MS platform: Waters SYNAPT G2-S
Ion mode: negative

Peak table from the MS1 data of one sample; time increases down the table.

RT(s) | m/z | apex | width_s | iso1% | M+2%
168 | 188.036 | 4.5e2 | 10 | - | -
171 | 244.887 | 5.8e2 | 21 | - | -
172 | 303.846 | 5.8e2 | 26 | - | -
173 | 249.062 | 4.2e2 | 5 | - | -
174 | 185.043 | 1.2e3 | 9 | - | -
174 | 217.018 | 6.2e2 | 7 | - | -
174 | 321.018 | 5.7e2 | 10 | - | -
174 | 209.990 | 4.1e2 | 7 | - | -
175 | 117.056 | 9.6e2 | 7 | - | -
175 | 247.014 | 5.5e2 | 7 | - | -
178 | 322.905 | 4.0e2 | 19 | - | -
179 | 330.574 | 4.4e2 | 6 | - | -
179 | 507.807 | 4.3e2 | 26 | - | -
180 | 662.156 | 1.7e3 | 5 | 28 | -
180 | 398.867 | 7.0e2 | 52 | - | -
180 | 524.886 | 6.3e2 | 6 | - | -
180 | 256.028 | 6.1e2 | 8 | - | -
180 | 204.981 | 5.2e2 | 19 | - | -
181 | 684.138 | 6.5e2 | 5 | - | -
181 | 178.933 | 4.8e2 | 32 | - | -
181 | 109.030 | 4.2e2 | 14 | - | -
182 | 466.853 | 4.4e2 | 28 | - | -
182 | 314.908 | 4.0e2 | 32 | - | -
182 | 199.023 | 3.8e2 | 4 | - | -
183 | 286.090 | 3.7e3 | 4 | 11 | -
183 | 88.041 | 1.6e3 | 4 | - | -
183 | 308.073 | 1.2e3 | 5 | - | -
183 | 240.085 | 1.1e3 | 4 | - | -
183 | 354.078 | 6.9e2 | 5 | - | -
183 | 302.057 | 6.6e2 | 4 | - | -
183 | 146.082 | 6.2e2 | 6 | - | -
183 | 370.041 | 6.0e2 | 4 | - | -
183 | 376.059 | 4.9e2 | 6 | - | -
183 | 279.857 | 4.3e2 | 36 | - | -
183 | 422.065 | 4.3e2 | 5 | - | -
185 | 382.100 | 1.0e3 | 4 | - | -
185 | 434.914 | 3.8e2 | 25 | - | -
186 | 492.193 | 5.5e2 | 7 | - | -
186 | 421.810 | 3.9e2 | 23 | - | -
187 | 398.185 | 1.2e3 | 6 | - | -
187 | 93.035 | 1.0e3 | 7 | - | -
187 | 582.878 | 6.4e2 | 55 | - | -
187 | 340.867 | 4.9e2 | 39 | - | -
189 | 468.149 | 7.4e2 | 6 | - | -
189 | 366.213 | 6.1e2 | 7 | - | -
189 | 148.900 | 4.6e2 | 8 | - | -
189 | 265.026 | 4.5e2 | 9 | - | -
190 | 396.126 | 1.1e3 | 5 | - | -
190 | 232.924 | 4.4e2 | 15 | - | -
191 | 254.916 | 7.4e2 | 4 | - | -
191 | 243.044 | 6.1e2 | 13 | - | -
191 | 529.790 | 5.0e2 | 49 | - | -
191 | 602.824 | 3.8e2 | 9 | - | -
192 | 489.231 | 3.0e3 | 6 | 18 | 9
192 | 188.035 | 6.6e2 | 26 | - | -
192 | 366.929 | 4.5e2 | 49 | - | -
193 | 117.055 | 6.6e2 | 4 | - | -
193 | 525.208 | 4.8e2 | 7 | - | -
194 | 330.879 | 5.2e2 | 38 | - | -
194 | 534.840 | 4.5e2 | 41 | - | -
194 | 394.888 | 4.4e2 | 12 | - | -
195 | 171.012 | 6.9e2 | 6 | - | -
196 | 206.044 | 5.8e2 | 4 | - | -
196 | 184.063 | 5.1e2 | 8 | - | -
196 | 197.042 | 3.8e2 | 10 | - | -
198 | 230.013 | 4.6e2 | 6 | - | -
200 | 323.088 | 2.8e3 | 5 | 13 | -
200 | 267.097 | 5.6e2 | 10 | - | -
202 | 235.020 | 1.1e3 | 5 | - | -
203 | 167.033 | 1.9e3 | 5 | - | -
203 | 128.018 | 4.7e2 | 10 | - | -
203 | 303.009 | 4.6e2 | 4 | - | -
203 | 148.043 | 4.0e2 | 10 | - | -
207 | 244.881 | 3.9e2 | 23 | - | -
209 | 253.119 | 4.0e3 | 6 | 14 | -
209 | 321.106 | 1.4e3 | 6 | - | -
211 | 339.867 | 1.8e3 | 252 | - | -
211 | 281.110 | 5.1e2 | 9 | - | -
212 | 306.919 | 4.5e2 | 16 | - | -
215 | 540.036 | 6.9e2 | 5 | - | -
215 | 247.028 | 5.3e2 | 8 | - | -
215 | 172.958 | 4.4e2 | 23 | - | -
216 | 267.096 | 5.0e2 | 6 | - | -
216 | 543.051 | 4.0e2 | 4 | - | -
217 | 258.041 | 9.1e2 | 5 | - | -
218 | 298.946 | 4.1e2 | 10 | - | -
219 | 293.051 | 3.1e3 | 7 | 12 | -
219 | 407.044 | 2.0e3 | 7 | 26 | -
219 | 475.032 | 1.7e3 | 6 | - | -
219 | 429.153 | 1.6e3 | 5 | - | -
219 | 361.039 | 1.6e3 | 8 | - | -
219 | 543.018 | 1.6e3 | 5 | - | -
219 | 339.057 | 1.5e3 | 7 | 13 | -
219 | 287.034 | 1.4e3 | 8 | - | -
219 | 212.002 | 1.4e3 | 6 | - | -
219 | 116.051 | 1.2e3 | 7 | - | -
219 | 261.041 | 1.2e3 | 6 | - | -
219 | 333.040 | 1.1e3 | 7 | 18 | -
219 | 142.066 | 1.1e3 | 5 | - | -
219 | 429.026 | 1.1e3 | 6 | - | -
219 | 611.006 | 9.3e2 | 6 | 25 | -
219 | 537.001 | 8.2e2 | 7 | - | -
219 | 678.992 | 7.3e2 | 7 | - | -
219 | 401.027 | 6.7e2 | 6 | - | -
219 | 497.012 | 5.3e2 | 6 | - | -
219 | 604.986 | 3.8e2 | 6 | - | -
220 | 508.204 | 1.2e3 | 5 | - | -
220 | 159.093 | 1.2e3 | 5 | - | -
220 | 451.135 | 7.2e2 | 7 | - | -
220 | 158.082 | 6.6e2 | 7 | - | -
220 | 355.021 | 5.4e2 | 7 | - | -
220 | 74.025 | 4.1e2 | 5 | - | -
220 | 423.009 | 4.0e2 | 8 | - | -
222 | 269.066 | 4.0e2 | 5 | - | -
222 | 174.020 | 3.9e2 | 10 | - | -
223 | 410.157 | 1.4e3 | 5 | - | -
223 | 175.027 | 5.7e2 | 6 | - | -
224 | 126.002 | 1.2e3 | 5 | - | -
224 | 373.953 | 7.9e2 | 5 | - | -
224 | 441.941 | 6.9e2 | 4 | - | -
224 | 301.079 | 5.6e2 | 6 | - | -
224 | 253.120 | 5.6e2 | 7 | - | -
224 | 176.035 | 5.6e2 | 23 | - | -
224 | 435.855 | 4.7e2 | 18 | - | -
224 | 193.990 | 3.9e2 | 6 | - | -
225 | 237.979 | 1.9e3 | 5 | - | -
225 | 169.992 | 1.3e3 | 5 | - | -
225 | 299.950 | 6.0e2 | 4 | - | -
225 | 428.097 | 5.2e2 | 5 | - | -
225 | 317.114 | 3.8e2 | 6 | - | -
226 | 309.095 | 7.8e2 | 7 | - | -
228 | 435.853 | 5.8e2 | 21 | - | -
228 | 225.074 | 4.3e2 | 6 | - | -
229 | 146.025 | 8.2e2 | 15 | - | -
229 | 244.883 | 6.6e2 | 8 | - | -
229 | 159.033 | 4.6e2 | 6 | - | -
229 | 157.087 | 4.0e2 | 6 | - | -
229 | 428.898 | 3.9e2 | 33 | - | -
230 | 147.033 | 1.7e3 | 8 | - | -
230 | 203.032 | 6.9e2 | 3 | - | -
231 | 259.130 | 2.9e3 | 9 | 14 | -
231 | 349.099 | 1.9e3 | 9 | - | -
231 | 128.035 | 1.6e3 | 11 | - | -
231 | 241.119 | 1.2e3 | 7 | - | -
231 | 417.085 | 1.2e3 | 9 | - | -
231 | 485.073 | 7.2e2 | 4 | - | -
231 | 398.866 | 6.7e2 | 23 | - | -
231 | 254.917 | 5.7e2 | 10 | - | -
231 | 343.082 | 5.0e2 | 11 | - | -
231 | 187.006 | 4.0e2 | 9 | - | -
235 | 407.201 | 5.4e2 | 7 | - | -
236 | 415.230 | 2.4e3 | 5 | 13 | -
236 | 261.979 | 1.6e3 | 5 | - | -
236 | 505.201 | 4.9e2 | 7 | - | -
237 | 382.948 | 8.0e2 | 4 | - | -
237 | 450.934 | 5.0e2 | 3 | - | -
237 | 211.908 | 4.6e2 | 15 | - | -
238 | 245.012 | 3.4e3 | 5 | 13 | -
238 | 266.995 | 1.7e3 | 5 | - | -
238 | 562.092 | 5.9e2 | 6 | - | -
238 | 254.917 | 5.8e2 | 7 | - | -
239 | 340.002 | 7.1e2 | 6 | - | -
239 | 241.108 | 5.6e2 | 5 | - | -
239 | 244.879 | 4.8e2 | 7 | - | -
240 | 138.056 | 2.5e3 | 4 | - | -
240 | 272.015 | 1.9e3 | 7 | - | -
240 | 204.028 | 1.4e3 | 5 | - | -
240 | 246.099 | 8.1e2 | 6 | - | -
240 | 407.989 | 7.0e2 | 4 | - | -
240 | 163.040 | 4.0e2 | 12 | - | -
240 | 401.972 | 3.9e2 | 7 | - | -
241 | 307.085 | 7.1e2 | 10 | - | -
242 | 258.038 | 1.5e3 | 5 | - | -
242 | 244.887 | 6.4e2 | 14 | - | -
242 | 466.853 | 4.3e2 | 7 | - | -
242 | 144.045 | 3.8e2 | 7 | - | -
244 | 163.060 | 6.2e2 | 15 | - | -
244 | 326.028 | 4.3e2 | 6 | - | -
245 | 163.058 | 5.1e2 | 10 | - | -
245 | 357.985 | 4.1e2 | 9 | - | -
246 | 315.095 | 4.1e3 | 4 | 15 | -
246 | 293.114 | 1.9e3 | 6 | 19 | -
246 | 383.082 | 1.2e3 | 6 | - | -
246 | 275.103 | 1.1e3 | 4 | - | -
246 | 128.035 | 7.8e2 | 6 | - | -
246 | 451.071 | 6.7e2 | 5 | - | -
246 | 519.057 | 5.3e2 | 3 | - | -
246 | 226.877 | 5.1e2 | 40 | - | -
246 | 232.924 | 5.0e2 | 30 | - | -
247 | 178.051 | 4.4e2 | 16 | - | -
249 | 395.038 | 7.0e2 | 7 | - | -
249 | 463.024 | 5.1e2 | 4 | - | -
249 | 223.108 | 4.8e2 | 9 | - | -
250 | 433.113 | 2.3e3 | 5 | 29 | -
250 | 188.093 | 5.9e2 | 8 | - | -
251 | 227.140 | 9.4e2 | 18 | - | -
251 | 368.169 | 5.6e2 | 5 | - | -
252 | 296.015 | 3.8e3 | 5 | 16 | -
252 | 242.013 | 3.7e3 | 6 | - | -
252 | 228.027 | 2.5e3 | 5 | - | -
252 | 160.041 | 1.5e3 | 5 | - | -
252 | 364.002 | 1.3e3 | 5 | - | -
252 | 588.892 | 8.2e2 | 11 | - | -
252 | 453.971 | 8.0e2 | 5 | - | -
252 | 521.958 | 5.7e2 | 3 | - | -
252 | 379.968 | 5.0e2 | 3 | - | -
252 | 188.035 | 4.9e2 | 4 | - | -
253 | 219.027 | 1.5e3 | 6 | - | -
253 | 151.040 | 1.3e3 | 6 | - | -
253 | 308.997 | 1.1e3 | 6 | - | -
253 | 241.009 | 9.5e2 | 5 | - | -
253 | 173.022 | 6.8e2 | 6 | - | -
253 | 512.960 | 6.3e2 | 6 | - | -
255 | 203.002 | 2.0e3 | 7 | - | -
255 | 134.047 | 7.6e2 | 5 | - | -
255 | 376.983 | 5.2e2 | 5 | - | -
255 | 102.971 | 3.7e2 | 10 | - | -
256 | 146.961 | 1.3e3 | 227 | - | -
256 | 295.128 | 6.5e2 | 14 | - | -
256 | 421.810 | 4.9e2 | 21 | - | -
258 | 168.989 | 1.3e3 | 28 | - | -
258 | 256.064 | 4.4e2 | 9 | - | -
259 | 212.021 | 5.7e2 | 11 | - | -
259 | 232.999 | 5.1e2 | 10 | - | -
259 | 244.887 | 5.1e2 | 18 | - | -
259 | 340.868 | 4.9e2 | 21 | - | -
259 | 134.007 | 4.7e2 | 5 | - | -
259 | 261.889 | 4.4e2 | 23 | - | -
259 | 281.103 | 4.0e2 | 6 | - | -
259 | 314.908 | 3.8e2 | 69 | - | -
260 | 309.096 | 6.9e2 | 4 | - | -
260 | 300.986 | 5.7e2 | 17 | - | -
260 | 368.974 | 4.9e2 | 11 | - | -
260 | 272.881 | 4.7e2 | 25 | - | -
261 | 300.988 | 6.0e2 | 13 | - | -
262 | 293.078 | 7.6e2 | 6 | - | -
262 | 329.067 | 7.4e2 | 6 | - | -
263 | 307.085 | 1.5e3 | 6 | - | -
263 | 436.962 | 3.9e2 | 13 | - | -
264 | 199.059 | 2.0e3 | 8 | - | -
264 | 131.072 | 1.4e3 | 8 | - | -
264 | 249.036 | 1.1e3 | 11 | - | -
264 | 261.029 | 6.6e2 | 7 | - | -
264 | 244.065 | 6.1e2 | 5 | - | -
264 | 403.021 | 5.1e2 | 8 | - | -
264 | 471.008 | 4.5e2 | 7 | - | -
264 | 288.096 | 4.4e2 | 7 | - | -
264 | 243.020 | 4.3e2 | 8 | - | -
264 | 213.038 | 3.9e2 | 10 | - | -
266 | 181.049 | 2.4e3 | 9 | - | -
266 | 196.062 | 8.7e2 | 6 | - | -
266 | 335.033 | 8.4e2 | 8 | - | -
266 | 159.066 | 7.9e2 | 11 | - | -
266 | 353.033 | 6.9e2 | 6 | - | -
267 | 290.948 | 4.5e2 | 40 | - | -
267 | 146.939 | 3.8e2 | 19 | - | -
268 | 321.857 | 8.3e2 | 234 | - | -
269 | 151.924 | 5.8e2 | 22 | - | -
269 | 654.842 | 4.7e2 | 13 | - | -
270 | 588.896 | 1.1e3 | 109 | - | -
270 | 586.856 | 7.9e2 | 22 | - | -
270 | 293.016 | 5.6e2 | 9 | - | -
270 | 722.826 | 4.0e2 | 9 | - | -
273 | 175.960 | 6.7e2 | 11 | - | -
273 | 397.859 | 5.6e2 | 36 | - | -
273 | 272.883 | 4.6e2 | 53 | - | -
273 | 401.153 | 4.0e2 | 6 | - | -
273 | 366.929 | 3.8e2 | 46 | - | -
274 | 239.903 | 9.6e2 | 221 | - | -
274 | 271.874 | 8.2e2 | 38 | - | -
274 | 407.849 | 5.8e2 | 41 | - | -
275 | 256.062 | 7.4e2 | 5 | - | -
275 | 331.119 | 5.2e2 | 5 | - | -
277 | 446.905 | 1.1e3 | 113 | - | -
277 | 187.007 | 8.2e2 | 12 | - | -
277 | 121.030 | 5.6e2 | 10 | - | -
277 | 131.062 | 5.6e2 | 12 | - | -
277 | 157.012 | 4.7e2 | 6 | - | -
277 | 232.924 | 4.6e2 | 8 | - | -
277 | 219.027 | 3.7e2 | 7 | - | -
278 | 289.885 | 1.5e3 | 250 | - | -
278 | 160.040 | 4.2e2 | 6 | - | -
279 | 514.892 | 1.0e3 | 105 | - | -
279 | 297.086 | 4.4e2 | 4 | - | -
279 | 244.886 | 3.9e2 | 8 | - | -
281 | 333.134 | 2.6e3 | 5 | 25 | -
281 | 355.116 | 1.1e3 | 4 | - | -
281 | 354.106 | 7.2e2 | 5 | - | -
281 | 456.898 | 5.0e2 | 55 | - | -
281 | 472.171 | 4.6e2 | 7 | - | -
282 | 243.880 | 2.4e3 | 266 | - | -
282 | 452.921 | 2.0e3 | 170 | - | -
282 | 482.125 | 1.2e3 | 4 | - | -
282 | 224.938 | 9.7e2 | 104 | - | -
282 | 292.926 | 7.9e2 | 29 | - | -
282 | 306.919 | 6.1e2 | 34 | - | -
282 | 240.911 | 5.1e2 | 36 | - | -
282 | 332.125 | 5.0e2 | 6 | - | -
282 | 464.146 | 3.9e2 | 6 | - | -
282 | 317.880 | 3.8e2 | 65 | - | -
283 | 262.075 | 6.2e2 | 6 | - | -
283 | 430.157 | 5.9e2 | 5 | - | -
284 | 168.989 | 2.0e3 | 38 | - | -
285 | 255.088 | 9.1e2 | 6 | - | -
285 | 158.082 | 5.0e2 | 5 | - | -
285 | 349.004 | 4.7e2 | 9 | - | -
286 | 333.007 | 6.0e2 | 10 | - | -
286 | 329.872 | 4.3e2 | 38 | - | -
288 | 164.928 | 5.4e2 | 16 | - | -
289 | 298.943 | 8.4e2 | 31 | - | -
289 | 433.113 | 7.9e2 | 5 | - | -
289 | 656.882 | 5.5e2 | 37 | - | -
289 | 366.930 | 4.5e2 | 25 | - | -
290 | 489.132 | 2.2e3 | 6 | - | -
290 | 557.120 | 1.2e3 | 4 | 37 | -
290 | 369.122 | 7.9e2 | 7 | - | -
290 | 343.128 | 4.6e2 | 7 | - | -
291 | 421.145 | 2.7e3 | 7 | 23 | -
291 | 258.040 | 5.7e2 | 6 | - | -
291 | 244.888 | 4.3e2 | 15 | - | -
291 | 175.960 | 3.8e2 | 6 | - | -
292 | 536.207 | 2.3e3 | 5 | 28 | -
292 | 214.049 | 7.1e2 | 38 | - | -
292 | 376.178 | 5.9e2 | 5 | - | -
293 | 379.966 | 4.4e2 | 6 | - | -
293 | 228.028 | 4.3e2 | 5 | - | -
294 | 159.033 | 1.4e3 | 5 | - | -
294 | 311.980 | 1.3e3 | 5 | - | -
294 | 243.993 | 1.2e3 | 5 | - | -
294 | 250.010 | 1.1e3 | 5 | - | -
294 | 453.971 | 6.5e2 | 6 | - | -
294 | 215.998 | 6.0e2 | 5 | - | -
294 | 308.939 | 4.8e2 | 7 | - | -
295 | 385.984 | 1.0e3 | 7 | - | -
295 | 182.023 | 1.0e3 | 5 | - | -
295 | 317.997 | 8.6e2 | 6 | - | -
295 | 422.135 | 6.1e2 | 6 | - | -
296 | 348.086 | 5.7e2 | 5 | - | -
296 | 244.884 | 5.7e2 | 6 | - | -
296 | 385.873 | 4.4e2 | 8 | - | -
300 | 207.012 | 2.4e3 | 11 | - | -
300 | 466.124 | 4.1e2 | 5 | - | -
301 | 588.241 | 8.2e2 | 6 | 44 | -
301 | 144.046 | 5.4e2 | 7 | - | -
301 | 483.981 | 4.9e2 | 6 | - | -
302 | 146.061 | 3.8e3 | 5 | 11 | -
302 | 280.020 | 3.2e3 | 5 | - | -
302 | 348.007 | 2.0e3 | 5 | 17 | -
302 | 212.033 | 1.4e3 | 5 | - | -
302 | 415.994 | 7.7e2 | 4 | - | -
302 | 274.003 | 7.3e2 | 5 | - | -
302 | 244.879 | 4.1e2 | 15 | - | -
302 | 551.968 | 4.0e2 | 7 | - | -
303 | 361.137 | 5.9e2 | 5 | - | -
303 | 289.112 | 4.2e2 | 7 | - | -
304 | 349.165 | 7.9e2 | 12 | - | -
304 | 479.178 | 7.5e2 | 4 | - | -
304 | 563.139 | 5.5e2 | 10 | - | -
305 | 450.882 | 1.3e3 | 73 | - | -
305 | 261.124 | 6.4e2 | 5 | - | -
305 | 165.055 | 5.8e2 | 6 | - | -
305 | 524.885 | 5.0e2 | 21 | - | -
305 | 461.167 | 4.3e2 | 5 | - | -
306 | 295.120 | 7.0e2 | 11 | - | -
306 | 650.865 | 4.5e2 | 7 | - | -
306 | 376.144 | 4.4e2 | 7 | - | -
307 | 130.087 | 8.6e2 | 9 | - | -
307 | 192.067 | 6.2e2 | 4 | - | -
307 | 382.894 | 6.1e2 | 44 | - | -
307 | 283.109 | 4.7e2 | 10 | - | -
307 | 520.214 | 3.7e2 | 9 | - | -
308 | 378.917 | 2.0e3 | 145 | - | -
308 | 301.119 | 1.9e3 | 5 | - | -
308 | 172.098 | 1.8e3 | 6 | - | -
308 | 240.085 | 9.9e2 | 6 | - | -
309 | 579.274 | 7.2e2 | 5 | 36 | -
309 | 330.879 | 5.4e2 | 105 | - | -
311 | 355.173 | 3.1e3 | 6 | 17 | -
311 | 314.107 | 6.4e2 | 5 | - | -
311 | 186.113 | 5.8e2 | 5 | - | -
312 | 765.385 | 1.0e3 | 6 | 40 | -
312 | 582.878 | 7.0e2 | 89 | - | -
312 | 423.161 | 6.9e2 | 9 | - | -
312 | 195.913 | 5.6e2 | 50 | - | -
312 | 491.147 | 5.2e2 | 6 | - | -
312 | 337.022 | 4.1e2 | 3 | - | -
312 | 392.884 | 4.0e2 | 16 | - | -
312 | 309.167 | 3.9e2 | 5 | - | -
312 | 215.093 | 3.8e2 | 12 | - | -
313 | 257.139 | 1.5e3 | 9 | 16 | -
313 | 325.126 | 9.0e2 | 8 | - | -
313 | 237.075 | 6.5e2 | 11 | - | -
313 | 361.140 | 4.6e2 | 4 | - | -
313 | 349.002 | 4.5e2 | 16 | - | -
313 | 475.836 | 4.2e2 | 59 | 46 | -
315 | 379.174 | 9.3e2 | 3 | - | -
315 | 401.079 | 8.0e2 | 5 | - | -
315 | 347.112 | 7.3e2 | 7 | - | -
315 | 469.066 | 6.5e2 | 6 | - | -
315 | 227.129 | 6.1e2 | 6 | - | -
